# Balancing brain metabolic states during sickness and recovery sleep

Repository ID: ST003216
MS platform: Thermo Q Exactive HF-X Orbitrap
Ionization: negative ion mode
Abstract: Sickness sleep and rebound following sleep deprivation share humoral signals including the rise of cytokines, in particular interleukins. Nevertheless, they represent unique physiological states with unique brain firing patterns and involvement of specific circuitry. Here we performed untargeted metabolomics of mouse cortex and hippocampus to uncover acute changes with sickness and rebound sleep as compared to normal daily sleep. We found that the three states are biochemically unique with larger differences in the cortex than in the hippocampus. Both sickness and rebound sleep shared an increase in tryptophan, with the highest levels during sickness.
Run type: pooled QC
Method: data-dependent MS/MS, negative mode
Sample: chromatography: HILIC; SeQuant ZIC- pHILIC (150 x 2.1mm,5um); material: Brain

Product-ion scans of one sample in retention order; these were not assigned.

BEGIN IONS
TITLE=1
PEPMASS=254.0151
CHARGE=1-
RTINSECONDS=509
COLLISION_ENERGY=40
61.9882 100
78.9588 7
79.9574 19
80.9652 41
112.0400 7
112.9085 3
121.9917 7
124.0074 23
136.0068 11
138.0228 4
166.0173 4
182.0126 14
192.0328 3
194.0127 16
213.9129 3
223.1937 3
236.0238 7
END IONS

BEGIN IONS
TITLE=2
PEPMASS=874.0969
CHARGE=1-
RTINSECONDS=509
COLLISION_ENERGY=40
79.9574 2
124.0072 100
249.0221 30
374.0366 7
499.0504 11
END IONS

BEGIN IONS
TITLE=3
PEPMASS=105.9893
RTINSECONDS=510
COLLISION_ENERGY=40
59.9963 100
78.9590 22
98.9425 1
105.9893 12
END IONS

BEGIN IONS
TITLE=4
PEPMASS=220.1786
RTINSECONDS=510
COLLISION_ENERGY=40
55.0364 1
55.0443 1
55.0469 1
73.9979 1
148.0530 7
178.9207 1
202.9708 1
205.1019 2
205.1233 27
212.0273 1
220.1789 100
END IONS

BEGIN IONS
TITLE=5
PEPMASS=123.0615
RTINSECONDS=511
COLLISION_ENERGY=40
64.9701 2
79.9573 100
80.9650 2
106.9808 3
END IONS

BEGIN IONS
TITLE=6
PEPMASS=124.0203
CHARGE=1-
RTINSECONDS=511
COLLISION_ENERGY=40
64.9702 2
79.9573 100
80.9652 2
106.9807 3
END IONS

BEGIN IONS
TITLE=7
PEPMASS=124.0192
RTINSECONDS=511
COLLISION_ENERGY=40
64.9701 2
79.9573 100
80.9650 2
106.9806 4
END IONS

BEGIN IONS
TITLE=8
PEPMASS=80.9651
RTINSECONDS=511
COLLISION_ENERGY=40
62.9640 6
78.9590 100
80.9655 37
END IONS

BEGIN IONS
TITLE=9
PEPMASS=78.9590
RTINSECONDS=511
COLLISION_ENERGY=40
78.9189 2
78.9590 100
END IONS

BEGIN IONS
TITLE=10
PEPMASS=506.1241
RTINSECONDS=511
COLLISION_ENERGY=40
51.9541 4
58.0718 4
79.9575 6
124.0072 100
381.1106 8
472.7979 5
END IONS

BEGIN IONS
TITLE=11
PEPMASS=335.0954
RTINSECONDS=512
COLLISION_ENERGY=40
79.9572 10
120.0304 1
124.0072 100
230.8377 3
304.2716 1
END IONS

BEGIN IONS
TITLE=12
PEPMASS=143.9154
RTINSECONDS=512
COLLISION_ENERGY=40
59.9547 2
99.9257 100
100.9255 3
143.9155 10
END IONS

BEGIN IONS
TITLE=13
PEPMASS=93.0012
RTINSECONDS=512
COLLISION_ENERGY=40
65.0395 28
73.0115 61
74.9907 100
76.9876 61
93.0014 41
END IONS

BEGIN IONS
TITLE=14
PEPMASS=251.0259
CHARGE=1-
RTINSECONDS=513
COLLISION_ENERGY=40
79.9572 11
81.9530 9
81.9614 1
124.0073 100
126.0029 85
END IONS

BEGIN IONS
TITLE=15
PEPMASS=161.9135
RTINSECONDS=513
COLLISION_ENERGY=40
61.9883 2
78.9588 2
115.9206 100
116.9208 1
144.8924 1
161.9135 16
END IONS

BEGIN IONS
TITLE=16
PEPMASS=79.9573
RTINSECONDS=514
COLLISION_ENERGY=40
79.9573 100
END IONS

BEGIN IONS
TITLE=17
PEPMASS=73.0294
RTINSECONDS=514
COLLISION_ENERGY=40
53.9505 1
73.0294 100
END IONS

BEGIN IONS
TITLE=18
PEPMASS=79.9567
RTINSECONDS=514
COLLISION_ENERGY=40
79.9573 100
END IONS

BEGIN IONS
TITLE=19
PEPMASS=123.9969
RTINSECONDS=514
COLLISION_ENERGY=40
64.9702 2
79.9573 100
80.9652 2
94.9807 1
106.9811 3
END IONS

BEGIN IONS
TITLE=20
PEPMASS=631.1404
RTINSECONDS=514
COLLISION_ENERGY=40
79.9568 4
124.0072 100
199.0164 4
381.1081 18
398.7279 5
496.1258 5
580.3829 6
END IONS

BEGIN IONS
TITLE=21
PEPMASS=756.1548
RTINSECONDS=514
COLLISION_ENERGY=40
56.9216 1
79.9572 4
124.0072 100
184.1639 2
229.1060 2
249.0222 5
304.2707 1
381.1102 25
END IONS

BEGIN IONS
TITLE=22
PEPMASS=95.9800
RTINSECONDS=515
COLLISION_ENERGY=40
76.9699 2
77.9695 100
78.9589 12
78.9670 2
95.9800 43
END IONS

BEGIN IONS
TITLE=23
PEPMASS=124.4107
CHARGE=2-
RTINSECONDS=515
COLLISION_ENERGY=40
61.9250 2
67.4538 3
70.6283 3
79.9573 100
232.8887 3
END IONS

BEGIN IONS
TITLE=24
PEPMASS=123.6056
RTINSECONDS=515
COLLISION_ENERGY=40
64.9701 2
79.9573 100
80.9651 1
106.9800 3
END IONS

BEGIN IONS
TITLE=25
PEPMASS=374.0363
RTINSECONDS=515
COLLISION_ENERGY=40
71.6690 7
91.7269 6
96.3280 9
116.9289 21
124.0073 100
150.0099 8
152.6008 8
228.5716 15
228.6035 8
312.4809 9
END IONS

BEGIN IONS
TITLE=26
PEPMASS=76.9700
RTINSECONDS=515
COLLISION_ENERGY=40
59.9671 2
59.9850 1
61.9639 1
76.9699 100
END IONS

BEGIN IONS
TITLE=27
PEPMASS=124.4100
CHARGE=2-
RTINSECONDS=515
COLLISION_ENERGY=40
55.1057 1
60.0944 1
64.9700 2
79.9573 100
80.9566 1
106.9806 4
208.2725 1
233.9237 1
END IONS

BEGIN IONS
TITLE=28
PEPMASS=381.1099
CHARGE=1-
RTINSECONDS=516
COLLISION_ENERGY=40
79.9572 10
124.0071 100
END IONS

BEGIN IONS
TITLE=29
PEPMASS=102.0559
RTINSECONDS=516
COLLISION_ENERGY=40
73.0294 62
102.0557 100
END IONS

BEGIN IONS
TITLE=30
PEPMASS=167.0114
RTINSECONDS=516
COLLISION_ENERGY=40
62.9641 1
68.9956 100
78.9589 61
79.9572 11
80.9565 1
83.0136 3
120.9690 1
124.0070 3
125.0005 2
138.9800 34
149.0096 1
151.0059 3
167.0112 14
END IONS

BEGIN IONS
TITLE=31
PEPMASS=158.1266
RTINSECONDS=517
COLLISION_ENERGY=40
56.0772 2
60.0016 2
78.9588 6
158.1267 100
END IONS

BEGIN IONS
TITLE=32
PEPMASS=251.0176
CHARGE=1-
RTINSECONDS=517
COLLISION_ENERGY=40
75.0800 1
79.9573 10
81.9530 11
89.9571 1
120.9136 1
124.0072 100
126.0028 90
160.8755 1
185.1290 2
226.9072 8
END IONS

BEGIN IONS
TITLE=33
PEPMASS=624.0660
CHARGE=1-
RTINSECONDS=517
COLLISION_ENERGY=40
124.0071 100
134.0246 7
172.0408 8
231.9287 13
249.0216 47
END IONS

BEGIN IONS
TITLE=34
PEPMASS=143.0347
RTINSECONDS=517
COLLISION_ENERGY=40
99.9256 100
143.0350 11
END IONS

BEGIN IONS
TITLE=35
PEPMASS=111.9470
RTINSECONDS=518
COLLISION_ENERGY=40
79.9573 100
97.0280 7
END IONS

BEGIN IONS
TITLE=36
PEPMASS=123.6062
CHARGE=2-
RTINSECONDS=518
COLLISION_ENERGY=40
64.9701 3
79.9572 100
80.9650 2
106.9806 3
END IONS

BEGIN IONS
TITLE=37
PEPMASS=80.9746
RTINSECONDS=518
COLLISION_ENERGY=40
62.9639 6
78.9589 100
80.9745 97
END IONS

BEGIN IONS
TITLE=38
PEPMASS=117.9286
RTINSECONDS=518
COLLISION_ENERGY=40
61.9149 1
72.0089 2
74.0246 6
100.9258 21
117.9285 100
END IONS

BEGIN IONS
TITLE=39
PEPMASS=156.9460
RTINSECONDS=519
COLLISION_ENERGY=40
78.9590 100
113.0605 5
156.9460 77
END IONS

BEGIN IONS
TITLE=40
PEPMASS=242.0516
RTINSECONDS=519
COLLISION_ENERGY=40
61.9882 31
78.9590 100
96.9694 3
152.9958 18
155.8934 3
168.0430 43
171.0063 4
END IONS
